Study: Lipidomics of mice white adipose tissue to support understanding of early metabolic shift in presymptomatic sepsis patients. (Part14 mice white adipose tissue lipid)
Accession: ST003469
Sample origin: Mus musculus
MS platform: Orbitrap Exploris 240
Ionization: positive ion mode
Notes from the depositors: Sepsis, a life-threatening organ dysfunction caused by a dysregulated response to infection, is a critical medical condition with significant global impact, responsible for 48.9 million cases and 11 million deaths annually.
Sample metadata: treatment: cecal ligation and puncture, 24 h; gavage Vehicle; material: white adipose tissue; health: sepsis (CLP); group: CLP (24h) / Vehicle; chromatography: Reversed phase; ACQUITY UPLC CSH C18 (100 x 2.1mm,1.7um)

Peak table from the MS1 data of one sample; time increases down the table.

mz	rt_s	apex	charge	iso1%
333.240	79	1.7e6	1	17
370.295	79	1.5e6	1	26
572.371	79	9.3e5	1	34
380.337	79	8.0e5	1	22
460.297	79	4.7e5	1	29
387.208	79	4.3e5	1	29
349.214	79	3.2e5	-	-
363.310	80	1.4e6	1	20
614.484	80	1.1e6	1	33
261.221	80	6.2e5	-	-
298.347	80	5.0e5	1	20
423.247	80	4.1e5	1	30
243.211	80	3.3e5	-	-
523.359	81	2.2e6	-	-
505.267	81	3.8e5	1	27
342.373	81	3.2e5	-	-
285.221	82	1.7e6	1	19
302.305	82	1.5e6	1	18
357.240	82	1.4e6	1	27
570.458	82	1.2e6	1	36
518.321	82	7.5e5	1	26
267.211	82	5.6e5	1	18
380.316	82	4.7e5	1	28
580.292	82	3.6e5	1	30
373.214	82	3.6e5	1	29
311.294	82	3.4e5	1	23
319.284	82	8.2e5	1	20
277.216	83	2.4e6	1	20
331.224	83	1.1e6	1	22
382.332	83	1.1e6	1	25
354.300	83	1.0e6	1	20
431.068	83	6.7e5	1	45
368.316	83	5.3e5	1	24
347.198	83	3.2e5	1	23
526.431	84	1.3e6	1	28
449.079	84	1.1e6	1	36
251.047	84	3.7e5	-	-
466.105	84	3.0e5	-	-
270.315	84	7.6e5	-	-
219.174	85	2.6e6	1	14
402.358	85	5.1e5	-	-
575.371	85	4.9e5	-	-
766.825	85	3.2e5	-	-
467.125	86	3.3e6	1	26
301.058	86	3.2e6	1	21
429.089	86	2.7e6	1	44
227.022	86	2.0e6	-	-
248.059	86	1.9e6	-	-
494.173	86	1.9e6	1	42
482.405	86	1.5e6	1	28
528.392	86	1.1e6	-	-
454.293	86	1.0e6	1	22
226.042	86	8.8e5	-	-
322.078	86	8.5e5	-	-
283.030	86	7.9e5	-	-
623.063	86	7.7e5	-	-
525.203	86	6.5e5	-	-
343.263	86	5.5e5	-	-
250.038	86	5.2e5	-	-
524.361	86	4.4e5	-	-
241.074	86	4.3e5	-	-
639.038	86	4.2e5	-	-
439.382	86	4.1e5	-	-
524.164	86	3.4e5	-	-
227.450	86	2.9e5	-	-
203.086	86	1.5e6	-	-
449.115	86	1.4e6	1	21
207.033	86	1.1e6	-	-
632.395	86	9.1e5	-	-
341.108	86	8.5e5	-	-
227.040	86	7.7e5	-	-
229.001	86	7.0e5	-	-
618.379	86	6.8e5	-	-
375.096	86	6.4e5	-	-
516.042	86	5.0e5	-	-
552.195	86	4.7e5	1	58
462.147	86	4.7e5	-	-
411.180	86	3.9e5	-	-
267.036	86	3.1e5	-	-
576.332	87	2.7e6	1	44
256.300	87	1.8e6	1	17
590.348	87	1.3e6	1	49
397.201	87	5.8e5	-	-
357.300	88	1.7e6	1	18
339.289	88	8.2e5	-	-
265.253	88	4.9e5	-	-
399.311	88	2.1e6	1	28
438.379	88	1.2e6	-	-
462.379	88	1.1e6	-	-
439.303	88	9.3e5	1	37
490.410	88	7.9e5	-	-
417.321	88	7.7e5	1	40
636.424	88	4.6e5	-	-
394.353	88	4.3e5	1	36
476.394	88	3.8e5	-	-
424.363	89	8.5e5	-	-
534.409	90	1.3e6	1	32
487.352	90	1.2e6	1	26
480.309	90	1.2e6	1	26
508.303	90	4.2e5	1	35
287.158	91	6.6e5	1	17
377.326	91	6.2e5	1	23
363.311	91	5.7e5	1	22
380.337	91	4.3e5	1	23
319.263	92	2.5e6	1	22
523.097	92	1.4e6	1	51
480.344	92	9.9e5	1	26
311.258	92	9.6e5	1	19
324.290	92	7.3e5	1	21
359.256	92	6.3e5	1	19
464.358	92	6.3e5	1	22
505.087	92	5.2e5	1	37
431.068	92	4.8e5	1	35
387.205	92	3.7e5	-	-
686.574	92	3.6e5	1	49
279.232	92	3.5e5	1	23
540.124	92	1.0e6	1	44
548.371	92	3.3e5	1	27
343.263	92	3.1e5	1	22
300.290	92	2.9e5	-	-
439.199	93	2.9e5	1	27
412.379	94	2.1e6	1	29
355.070	94	1.6e6	1	29
333.300	94	7.0e5	1	24
319.284	94	5.3e5	1	17
347.215	95	4.0e5	1	18
710.395	96	2.6e6	1	39
637.305	96	1.5e6	1	36
682.364	96	1.4e6	1	37
696.379	96	5.2e5	1	37
423.247	96	4.1e5	1	29
510.356	97	1.2e6	1	29
438.298	98	7.1e5	1	25
438.394	99	4.9e5	1	36
532.421	101	2.4e6	1	33
441.321	101	2.1e6	1	28
504.390	101	2.1e6	1	29
481.314	101	1.6e6	1	27
381.300	101	1.6e6	1	25
476.358	101	1.3e6	1	30
518.405	101	7.7e5	1	35
459.332	101	6.5e5	1	32
497.288	102	4.2e5	1	31
219.174	102	3.6e5	-	-
345.279	104	8.7e5	1	24
505.087	104	5.6e5	1	43
523.097	104	5.4e5	1	45
540.124	104	4.2e5	1	45
462.313	106	3.1e6	1	30
389.224	106	1.2e6	1	24
434.282	106	9.7e5	1	27
333.161	106	6.1e5	1	20
448.298	106	4.5e5	1	31
382.368	110	3.5e6	1	26
358.368	111	1.8e6	1	25
300.290	111	1.0e6	1	20
337.274	111	3.5e5	1	28
523.097	113	2.0e6	1	43
540.124	113	4.4e5	1	51
505.087	113	3.8e5	-	-
568.156	113	3.0e5	-	-
448.415	114	5.6e5	1	38
361.231	114	4.1e5	1	25
313.274	114	3.7e5	-	-
546.353	116	1.7e6	1	32
662.322	116	5.6e5	1	25
608.323	116	5.3e5	1	32
530.384	116	3.5e5	1	40
562.327	116	3.4e5	-	-
502.353	116	3.3e5	1	34
422.348	116	3.0e5	1	30
474.322	116	3.0e5	1	29
427.303	116	1.4e6	1	29
450.379	116	9.1e5	1	24
387.311	116	9.0e5	1	27
443.277	116	3.3e5	-	-
300.145	116	3.2e5	-	-
283.263	117	3.3e5	-	-
454.389	118	4.9e5	-	-
523.098	119	9.8e5	1	47
326.305	119	6.7e5	-	-
255.211	120	5.1e5	-	-
550.387	120	8.0e5	-	-
286.229	120	5.0e5	-	-
281.052	121	2.1e6	-	-
225.061	121	1.5e6	-	-
248.059	121	1.5e6	-	-
227.022	121	1.4e6	-	-
227.448	121	6.3e5	-	-
598.187	121	6.1e5	-	-
568.191	122	3.3e6	1	55
503.108	122	1.2e6	-	-
581.188	122	1.1e6	-	-
429.089	122	8.8e5	-	-
285.009	122	8.8e5	-	-
268.978	122	8.7e5	-	-
207.033	122	7.2e5	-	-
504.108	122	6.9e5	-	-
267.000	122	6.3e5	-	-
341.055	122	5.3e5	-	-
610.239	122	5.2e5	-	-
536.166	122	4.6e5	-	-
224.063	122	2.1e6	-	-
203.086	122	1.6e6	-	-
227.452	122	6.8e5	-	-
559.395	123	6.1e5	-	-
453.318	123	6.1e5	-	-
560.416	124	2.5e6	1	53
539.298	124	1.9e6	1	39
501.342	124	1.4e6	-	-
441.321	124	9.6e5	-	-
381.300	124	6.9e5	-	-
892.439	124	5.2e5	-	-
321.242	125	1.3e6	1	21
270.315	125	4.4e5	-	-
523.097	126	4.4e5	1	49
597.116	126	4.3e5	1	54
540.123	126	3.7e5	-	-
614.143	127	5.2e5	1	61
422.399	127	3.3e5	-	-
452.395	127	3.9e5	1	21
282.279	128	3.3e5	-	-
714.606	129	1.5e6	1	47
742.637	129	1.4e6	1	46
728.625	129	4.6e5	-	-
741.640	129	3.6e5	-	-
219.174	129	3.5e5	-	-
499.189	130	4.6e5	1	23
708.507	131	1.3e6	-	-
509.345	131	6.0e5	1	26
704.585	131	5.4e5	1	38
425.222	131	4.6e5	1	22
651.537	131	3.1e5	-	-
401.247	131	3.1e5	-	-
685.578	131	3.1e6	-	-
690.533	131	2.9e6	-	-
714.473	131	1.9e6	1	46
735.485	131	1.5e6	1	44
762.504	131	1.3e6	1	43
1037.772	131	1.2e6	1	57
685.521	131	1.1e6	1	31
683.544	131	1.1e6	1	26
706.507	131	8.5e5	-	-
712.514	131	7.1e5	-	-
797.476	131	6.9e5	1	44
729.536	131	6.0e5	1	55
399.259	131	5.6e5	1	35
685.030	131	5.6e5	-	-
798.426	131	5.6e5	1	51
371.240	131	4.8e5	1	30
729.486	131	4.2e5	1	46
706.990	131	4.1e5	-	-
769.472	131	3.6e5	1	46
432.227	131	3.2e5	-	-
713.512	132	3.0e6	1	44
313.274	132	2.2e6	1	20
331.284	132	1.6e6	1	23
680.535	132	7.0e5	2	102
447.099	132	6.1e5	1	37
369.240	132	3.4e5	1	38
508.376	133	4.6e5	1	24
709.506	133	4.3e5	1	40
707.503	133	3.3e6	-	-
538.387	133	8.4e5	-	-
533.280	133	7.4e5	1	44
712.589	133	4.8e5	-	-
709.541	133	3.4e5	1	42
327.289	133	3.0e5	-	-
714.605	134	1.5e6	1	43
483.226	134	7.3e5	1	27
355.070	135	3.1e6	1	30
449.185	135	4.0e5	-	-
375.095	135	3.4e5	-	-
582.458	135	3.4e5	-	-
228.196	135	1.1e6	1	17
408.308	135	7.4e5	1	40
476.216	135	7.3e5	1	42
448.185	135	7.1e5	-	-
505.087	135	5.7e5	1	50
778.673	135	5.1e5	1	46
445.400	135	4.6e5	-	-
431.384	136	1.1e6	1	25
459.416	136	6.2e5	1	34
203.086	136	4.5e5	-	-
484.417	136	3.3e5	1	34
690.141	137	1.0e6	1	64
375.247	137	3.2e5	-	-
540.124	137	1.3e6	1	50
568.156	137	5.3e5	1	49
718.172	137	3.4e5	-	-
719.173	137	3.0e5	1	52
523.097	138	1.1e6	1	43
532.355	139	5.0e5	1	31
519.139	143	1.3e6	1	48
704.191	143	5.6e5	1	57
463.131	143	4.8e5	-	-
480.157	143	3.4e5	1	38
538.387	143	1.2e6	1	33
691.530	143	3.8e5	1	50
560.369	144	1.5e6	1	33
943.715	144	1.4e6	1	56
546.353	144	8.7e5	1	20
959.689	144	4.7e5	1	61
236.168	144	4.4e5	-	-
415.237	144	4.4e5	1	21
517.140	144	4.1e5	1	26
826.396	144	3.5e5	1	48
942.718	144	3.4e5	-	-
449.152	145	3.3e6	1	23
683.387	145	2.7e6	1	41
214.918	145	2.4e6	1	4
319.194	145	1.6e6	1	18
465.125	145	1.4e6	1	27
210.110	145	1.3e6	1	10
387.182	145	1.2e6	1	22
699.360	145	1.2e6	1	39
667.410	145	1.1e6	1	56
371.240	145	1.1e6	1	17
232.928	145	1.1e6	-	-
255.944	145	1.1e6	-	-
451.185	145	1.0e6	1	40
758.409	145	9.5e5	1	51
337.167	145	9.2e5	1	24
917.622	145	5.7e5	1	61
1000.582	145	5.7e5	1	63
441.291	145	5.6e5	1	36
353.266	145	5.4e5	-	-
1218.844	145	5.4e5	1	84
599.435	145	5.3e5	1	42
755.398	145	5.3e5	1	49
693.426	145	5.1e5	1	40
1046.579	145	4.9e5	1	78
467.205	145	4.9e5	1	21
687.411	145	4.7e5	1	39
405.155	145	4.7e5	1	28
433.175	145	4.6e5	1	35
300.145	145	4.4e5	-	-
998.661	145	4.1e5	1	67
335.167	145	4.0e5	1	25
239.967	145	3.9e5	-	-
274.975	145	3.8e5	-	-
334.159	145	3.7e5	-	-
978.592	145	3.7e5	1	75
1280.815	145	3.7e5	1	92
360.221	145	3.5e5	-	-
682.388	145	3.4e5	-	-
469.120	145	3.4e5	-	-
341.185	145	3.3e5	-	-
989.635	145	3.3e5	1	63
1234.818	145	3.2e5	1	72
597.116	145	3.2e5	1	55
654.332	145	3.1e5	1	30
703.355	145	3.0e5	1	39
403.155	145	3.0e5	-	-
464.130	145	3.0e5	-	-
371.163	145	2.9e5	-	-
394.217	145	2.1e6	1	24
984.609	145	1.3e6	1	76
764.426	145	1.2e6	1	51
750.374	145	1.1e6	1	68
530.191	145	7.7e5	1	24
467.163	145	6.4e5	1	20
379.282	145	5.8e5	1	21
524.175	145	5.4e5	1	32
493.232	145	5.1e5	1	36
645.503	145	4.9e5	1	35
927.660	145	4.8e5	1	54
486.452	145	4.7e5	1	30
992.644	145	3.8e5	1	80
766.348	145	3.2e5	-	-
216.951	145	3.2e5	-	-
325.211	145	3.1e5	-	-
514.379	145	3.0e5	-	-
1060.633	145	3.0e5	1	78
767.349	145	3.0e5	1	45
969.731	146	6.9e5	1	62
626.463	146	3.4e5	1	43
455.169	146	3.3e5	1	22
460.363	146	3.3e5	1	31
429.089	147	3.6e6	1	37
690.141	147	2.6e6	1	60
447.099	147	1.6e6	1	36
408.308	147	1.1e6	1	23
537.149	147	9.5e5	-	-
266.173	147	4.0e5	-	-
221.175	147	3.7e5	-	-
424.282	147	9.5e5	1	30
531.366	147	9.2e5	1	37
250.178	147	5.9e5	-	-
299.062	147	3.4e5	-	-
484.436	148	3.1e6	1	31
431.384	148	9.5e5	1	24
228.196	148	9.2e5	1	18
582.207	148	6.1e5	1	51
547.339	148	4.0e5	1	43
244.191	148	3.4e5	-	-
526.410	148	1.1e6	1	37
326.305	148	5.1e5	1	21
459.416	148	5.0e5	1	31
445.400	148	3.8e5	1	23
